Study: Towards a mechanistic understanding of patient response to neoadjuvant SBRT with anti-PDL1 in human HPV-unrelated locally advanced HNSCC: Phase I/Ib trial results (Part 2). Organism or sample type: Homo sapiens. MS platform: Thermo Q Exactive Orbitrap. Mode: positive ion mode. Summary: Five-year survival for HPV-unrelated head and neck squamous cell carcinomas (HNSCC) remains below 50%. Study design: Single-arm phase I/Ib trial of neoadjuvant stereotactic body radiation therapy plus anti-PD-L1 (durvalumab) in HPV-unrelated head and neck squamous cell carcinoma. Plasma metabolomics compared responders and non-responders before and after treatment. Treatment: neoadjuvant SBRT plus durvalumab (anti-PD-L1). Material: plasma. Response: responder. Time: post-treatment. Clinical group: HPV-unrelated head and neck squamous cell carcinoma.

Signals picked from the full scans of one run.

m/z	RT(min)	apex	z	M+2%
424.363	2.66	1.3e4	-	-
785.648	2.66	1.1e4	-	-
380.337	2.66	8.5e3	-	-
385.292	2.66	7.6e3	-	-
429.318	2.66	6.5e3	-	-
759.635	2.66	5.4e3	-	-
518.322	2.66	5.4e3	-	-
324.326	2.66	4.8e3	-	-
795.068	2.66	4.6e3	-	-
352.321	2.66	4.0e3	-	-
807.068	2.66	3.9e3	-	-
133.033	2.66	3.6e3	-	-
783.633	2.66	3.6e3	-	-
228.232	2.66	3.0e3	-	-
818.603	2.66	3.0e3	-	-
793.053	2.66	2.8e3	-	-
821.529	2.66	2.3e3	-	-
865.527	2.66	2.2e3	-	-
778.572	2.66	2.1e3	-	-
419.749	2.66	2.0e3	-	-
341.266	2.67	5.3e3	-	-
182.022	2.67	3.7e3	-	-
706.591	2.67	3.2e3	-	-
839.513	2.67	2.7e3	-	-
282.279	2.67	2.3e3	-	-
809.082	2.68	2.6e3	-	-
248.056	2.68	2.6e3	-	-
81.045	2.69	5.4e4	-	-
140.082	2.69	3.9e4	-	-
198.017	2.69	2.6e3	-	-
817.590	2.69	2.5e3	-	-
112.519	2.69	2.4e3	-	-
495.327	2.69	1.6e3	-	-
773.653	2.69	1.3e3	-	-
84.057	2.70	1.2e4	-	-
104.107	2.70	9.1e3	-	-
566.321	2.70	4.5e3	-	-
769.558	2.70	3.7e3	2	-
103.050	2.70	3.5e3	-	-
717.589	2.70	3.0e3	-	-
550.628	2.70	1.8e3	-	-
544.339	2.71	2.0e4	1	-
590.321	2.71	6.0e3	1	-
199.015	2.71	3.7e3	-	-
129.958	2.71	1.6e3	-	-
568.339	2.72	2.3e4	1	-
356.285	2.72	3.8e3	-	-
407.748	2.72	3.2e3	2	-
614.776	2.72	2.5e3	-	-
89.115	2.72	1.7e3	-	-
177.951	2.72	1.4e3	-	-
207.017	2.72	1.2e4	1	-
494.324	2.72	5.3e3	-	-
283.263	2.72	3.7e3	-	-
112.519	2.72	3.6e3	-	-
677.550	2.72	2.6e3	-	-
199.180	2.72	2.0e3	-	-
421.352	2.72	1.9e3	-	-
143.981	2.73	4.0e3	-	-
806.059	2.73	2.7e3	-	-
354.932	2.73	2.1e3	-	-
823.543	2.73	1.8e3	-	-
876.567	2.73	1.4e3	-	-
836.669	2.74	1.8e3	-	-
114.016	2.74	1.3e3	-	-
139.988	2.75	5.8e4	1	-
184.985	2.75	3.2e4	-	-
394.352	2.75	1.7e4	1	-
350.326	2.75	1.4e4	1	12
104.107	2.75	1.2e4	-	-
814.687	2.75	9.4e3	-	-
811.663	2.75	9.1e3	-	-
208.015	2.75	7.8e3	-	-
377.326	2.75	7.1e3	-	-
570.457	2.75	6.3e3	1	-
333.299	2.75	5.9e3	-	-
113.017	2.75	5.6e3	-	-
175.954	2.75	4.7e3	-	-
487.360	2.75	4.7e3	-	-
614.483	2.75	3.8e3	-	-
219.976	2.75	3.6e3	-	-
91.505	2.75	3.2e3	-	-
864.521	2.75	3.1e3	-	-
153.044	2.75	3.0e3	-	-
791.575	2.75	2.5e3	-	-
121.023	2.75	2.5e3	-	-
785.085	2.75	2.4e3	-	-
820.618	2.75	2.3e3	-	-
148.935	2.75	2.3e3	-	-
254.248	2.75	2.2e3	-	-
807.633	2.75	2.0e3	-	-
781.052	2.75	1.9e3	-	-
130.050	2.75	1.8e3	-	-
867.543	2.75	1.7e3	-	-
799.542	2.75	1.5e3	-	-
112.018	2.76	3.5e4	-	-
355.281	2.76	1.6e4	-	-
399.308	2.76	1.1e4	1	-
734.568	2.76	1.1e4	-	-
729.590	2.76	1.1e4	1	-
526.431	2.76	9.4e3	1	-
676.546	2.76	8.2e3	-	-
228.007	2.76	7.4e3	-	-
814.623	2.76	4.9e3	-	-
770.566	2.76	4.0e3	-	-
857.585	2.76	3.7e3	1	-
797.587	2.76	3.7e3	-	-
311.255	2.76	2.8e3	-	-
366.373	2.76	2.3e3	-	-
753.558	2.76	2.3e3	-	-
723.540	2.76	2.2e3	-	-
100.011	2.76	2.1e3	-	-
775.601	2.76	1.9e3	-	-
85.067	2.76	1.7e3	-	-
523.358	2.76	1.7e3	-	-
429.372	2.76	1.6e3	-	-
482.404	2.77	1.1e4	-	-
795.608	2.77	8.8e3	-	-
787.666	2.77	5.9e3	-	-
343.285	2.77	2.6e3	-	-
531.386	2.77	2.2e3	-	-
793.591	2.77	2.1e3	-	-
195.993	2.77	1.8e3	-	-
137.096	2.77	1.6e3	-	-
132.957	2.77	1.5e3	-	-
755.539	2.77	1.2e3	-	-
215.983	2.77	1.9e4	-	-
454.292	2.77	1.3e4	1	-
438.378	2.77	1.3e4	1	-
216.981	2.77	1.1e4	-	-
443.334	2.77	8.6e3	1	-
209.013	2.77	6.6e3	-	-
91.006	2.77	4.9e3	-	-
155.154	2.77	2.3e3	-	-
248.170	2.77	1.9e3	-	-
116.071	2.77	1.8e3	-	-
186.986	2.77	1.4e3	-	-
272.258	2.77	1.2e3	-	-
468.308	2.78	1.9e4	-	-
174.957	2.78	1.1e4	-	-
156.991	2.78	8.7e3	-	-
111.522	2.78	7.4e3	-	-
744.588	2.78	4.6e3	-	-
771.573	2.78	3.8e3	-	-
178.991	2.78	3.7e3	-	-
476.274	2.78	2.8e3	-	-
833.650	2.78	2.0e3	-	-
742.538	2.78	1.8e3	-	-
98.919	2.78	1.8e3	-	-
821.084	2.78	1.6e3	-	-
240.232	2.78	1.6e3	-	-
172.103	2.78	1.6e3	-	-
735.572	2.79	5.2e3	-	-
182.018	2.79	2.5e3	-	-
151.097	2.79	2.4e3	-	-
803.538	2.79	2.3e3	-	-
151.123	2.79	1.5e3	-	-
822.636	2.79	1.4e3	-	-
125.084	2.79	1.4e3	-	-
104.107	2.80	1.8e4	-	-
226.012	2.80	1.7e4	1	-
401.265	2.80	1.6e3	-	-
84.064	2.81	9.3e4	-	-
111.020	2.81	8.0e4	1	-
111.519	2.81	6.2e4	1	-
131.533	2.81	5.3e4	-	-
132.531	2.81	2.1e4	-	-
102.066	2.81	2.0e4	-	-
186.981	2.81	1.2e4	-	-
217.979	2.81	9.7e3	-	-
79.990	2.81	5.3e3	-	-
139.915	2.81	4.6e3	-	-
490.290	2.81	4.4e3	-	-
797.084	2.81	4.3e3	-	-
132.032	2.81	3.8e3	-	-
108.081	2.81	2.6e3	-	-
226.951	2.81	2.1e3	-	-
360.362	2.81	1.9e3	-	-
87.100	2.81	1.2e3	-	-
758.569	2.82	2.7e5	1	-
786.600	2.82	1.7e5	1	15
761.588	2.82	8.5e4	-	-
223.988	2.82	2.8e4	-	-
181.014	2.82	2.4e4	-	-
675.543	2.82	2.0e4	-	-
705.584	2.82	1.1e4	-	-
772.584	2.82	9.1e3	-	-
163.133	2.82	8.6e3	-	-
132.035	2.82	6.5e3	-	-
790.573	2.82	5.6e3	-	-
469.312	2.82	4.8e3	-	-
482.360	2.82	4.5e3	-	-
176.953	2.82	4.3e3	-	-
152.047	2.82	3.9e3	-	-
837.616	2.82	3.9e3	-	-
820.581	2.82	3.6e3	-	-
107.070	2.82	2.9e3	-	-
368.425	2.82	2.4e3	-	-
698.529	2.82	2.0e3	-	-
890.540	2.82	1.9e3	-	-
812.614	2.83	3.8e4	-	-
768.589	2.83	1.5e4	1	-
480.308	2.83	8.5e3	-	-
796.618	2.83	7.3e3	-	-
157.988	2.83	6.0e3	-	-
172.976	2.83	5.2e3	-	-
774.598	2.83	4.4e3	-	-
531.407	2.83	3.7e3	-	-
722.554	2.83	3.0e3	-	-
690.562	2.83	2.7e3	-	-
751.573	2.83	2.5e3	-	-
819.571	2.83	2.3e3	-	-
228.232	2.83	2.0e3	-	-
185.007	2.83	1.7e3	-	-
177.952	2.83	1.7e3	-	-
142.985	2.83	1.7e3	-	-
333.334	2.83	1.6e3	-	-
839.633	2.83	1.5e3	-	-
790.536	2.83	1.3e3	-	-
269.226	2.83	9.2e4	1	-
134.530	2.83	2.4e3	-	-
132.102	2.83	2.3e3	-	-
87.092	2.83	1.3e3	-	-
227.010	2.84	6.3e3	-	-
218.978	2.84	4.9e3	-	-
727.571	2.84	3.0e3	-	-
700.527	2.84	2.3e3	-	-
544.339	2.85	1.0e5	1	6
566.321	2.85	2.5e4	1	-
700.572	2.85	6.4e3	-	-
793.590	2.85	1.8e3	-	-
256.263	2.86	5.8e3	-	-
120.102	2.86	2.0e3	-	-
520.339	2.88	4.0e4	1	-
140.082	2.88	1.9e4	-	-
179.093	2.88	1.1e4	-	-
140.986	2.88	1.1e4	-	-
542.321	2.88	9.5e3	-	-
796.076	2.88	5.2e3	-	-
746.604	2.88	4.3e3	1	-
120.056	2.88	2.1e3	-	-
221.994	2.88	2.0e3	-	-
84.064	2.89	8.0e4	-	-
512.334	2.89	3.2e3	-	-
121.023	2.89	2.9e3	-	-
115.087	2.89	2.4e3	-	-
104.107	2.89	1.5e4	-	-
120.025	2.89	4.4e3	-	-
112.896	2.89	2.5e3	-	-
112.519	2.89	2.1e3	-	-
282.279	2.90	9.3e3	-	-
785.084	2.90	2.9e3	-	-
216.986	2.90	2.3e3	-	-
543.324	2.90	2.0e3	-	-
754.592	2.90	1.9e3	-	-
815.692	2.92	3.8e3	-	-
838.629	2.92	3.8e3	-	-
162.907	2.92	3.1e3	-	-
820.525	2.92	2.7e3	-	-
517.310	2.92	2.4e3	-	-
326.378	2.92	2.4e3	-	-
771.606	2.92	2.4e3	-	-
797.528	2.92	2.4e3	-	-
142.967	2.92	1.9e3	-	-
142.991	2.92	1.8e3	-	-
103.075	2.92	1.6e3	-	-
93.057	2.92	1.6e3	-	-
268.263	2.93	8.5e3	-	-
790.620	2.93	2.4e3	-	-
745.557	2.94	3.6e3	-	-
767.540	2.94	1.9e3	-	-
890.541	2.94	1.8e3	-	-
494.324	2.94	2.8e4	-	-
210.128	2.94	6.2e3	-	-
123.941	2.94	2.7e3	-	-
807.634	2.94	2.1e3	-	-
724.544	2.94	2.0e3	-	-
438.297	2.94	1.9e3	-	-
825.557	2.94	1.8e3	-	-
78.031	2.94	1.6e3	-	-
181.930	2.95	1.9e3	-	-
192.138	2.95	1.7e3	-	-
130.522	2.95	1.4e3	-	-
104.107	2.96	2.3e4	-	-
226.180	2.96	8.4e3	-	-
792.552	2.96	4.9e3	-	-
540.447	2.96	3.3e3	-	-
354.336	2.96	3.1e3	-	-
752.557	2.96	2.9e3	-	-
336.326	2.96	2.1e3	-	-
836.668	2.96	1.9e3	-	-
841.527	2.96	1.6e3	-	-
731.540	2.96	1.5e3	-	-
516.306	2.97	7.3e3	-	-
495.327	2.97	6.8e3	-	-
209.154	2.97	3.0e3	-	-
809.084	2.97	2.7e3	-	-
224.988	2.97	2.4e3	-	-
178.949	2.97	2.3e3	-	-
282.168	2.97	2.1e3	-	-
755.540	2.97	1.8e3	-	-
179.064	2.97	1.5e3	-	-
166.989	2.97	1.0e3	-	-
793.557	2.98	5.5e3	-	-
770.602	2.98	4.8e3	-	-
818.566	2.98	2.3e3	-	-
666.603	2.98	2.2e3	-	-
212.201	2.98	2.0e3	-	-
550.628	2.98	1.7e3	-	-
745.590	2.98	1.7e3	-	-
636.758	2.98	1.4e3	-	-
745.622	2.98	1.3e3	-	-
521.419	2.99	9.6e3	-	-
561.412	2.99	4.6e3	-	-
818.602	2.99	1.6e3	-	-
105.953	3.00	4.3e4	-	-
84.057	3.00	1.3e4	-	-
366.336	3.00	6.8e3	-	-
152.082	3.00	4.8e3	-	-
771.069	3.00	4.0e3	-	-
508.376	3.00	3.7e3	-	-
482.324	3.00	3.0e3	-	-
753.558	3.00	2.6e3	-	-
214.180	3.00	2.4e3	-	-
333.334	3.00	2.0e3	-	-
85.067	3.00	1.9e3	-	-
227.015	3.00	1.9e3	-	-
87.092	3.00	1.8e3	-	-
364.357	3.00	1.8e3	-	-
139.050	3.00	1.5e3	-	-
89.115	3.00	1.3e3	-	-
742.540	3.00	1.3e3	-	-
81.045	3.00	6.8e4	-	-
140.082	3.00	4.3e4	-	-
99.055	3.00	2.1e4	-	-
179.093	3.00	1.8e4	-	-
71.060	3.00	1.3e4	-	-
163.098	3.00	1.1e4	-	-
798.597	3.00	1.8e3	-	-
133.063	3.00	1.7e3	-	-
153.044	3.01	1.9e3	-	-
130.050	3.01	1.4e3	-	-
408.249	3.01	1.4e3	-	-
570.355	3.02	3.2e3	-	-
130.086	3.02	3.0e3	-	-
80.948	3.03	8.6e4	-	-
105.953	3.03	4.5e4	-	-
228.196	3.03	2.0e4	1	-
469.388	3.03	1.6e4	-	-
756.553	3.03	1.5e4	1	-
732.554	3.03	1.3e4	-	-
183.010	3.03	1.1e4	-	-
244.191	3.03	9.7e3	-	-
742.573	3.03	7.5e3	-	-
138.906	3.03	5.6e3	-	-
628.499	3.03	5.2e3	-	-
491.371	3.03	4.3e3	-	-
864.523	3.03	3.1e3	-	-
106.951	3.03	2.9e3	-	-
727.568	3.03	2.5e3	-	-
148.935	3.03	2.3e3	-	-
148.112	3.03	2.0e3	-	-
706.537	3.03	2.0e3	-	-
98.919	3.03	1.9e3	-	-
184.112	3.03	1.5e3	-	-
438.378	3.03	1.4e3	-	-
391.341	3.03	1.1e3	-	-
112.519	3.04	3.1e3	-	-
867.542	3.04	2.7e3	-	-
103.075	3.04	1.7e3	-	-
584.472	3.05	3.9e3	-	-
104.107	3.06	1.8e4	-	-
540.446	3.06	8.2e3	1	-
743.576	3.06	4.2e3	-	-
794.060	3.06	4.2e3	-	-
468.420	3.06	2.8e3	-	-
282.168	3.06	2.5e3	-	-
185.989	3.06	2.5e3	-	-
767.541	3.06	2.3e3	-	-
261.131	3.06	2.2e3	-	-
132.102	3.06	1.8e3	-	-
254.248	3.06	1.6e3	-	-
112.519	3.06	2.7e3	-	-
183.020	3.06	2.1e3	-	-
224.988	3.06	1.6e3	-	-
496.420	3.07	6.1e3	-	-
452.394	3.08	7.4e3	-	-
139.915	3.08	5.8e3	-	-
457.350	3.08	4.6e3	-	-
112.021	3.08	4.0e3	-	-
81.045	3.09	8.7e4	-	-
99.055	3.09	2.8e4	-	-
71.060	3.09	1.3e4	-	-
110.071	3.09	5.5e3	-	-
730.538	3.09	4.2e3	-	-
150.103	3.09	2.6e3	-	-
343.286	3.09	1.8e3	-	-
115.095	3.09	1.3e3	-	-
408.368	3.10	5.6e3	-	-
413.323	3.10	4.2e3	-	-
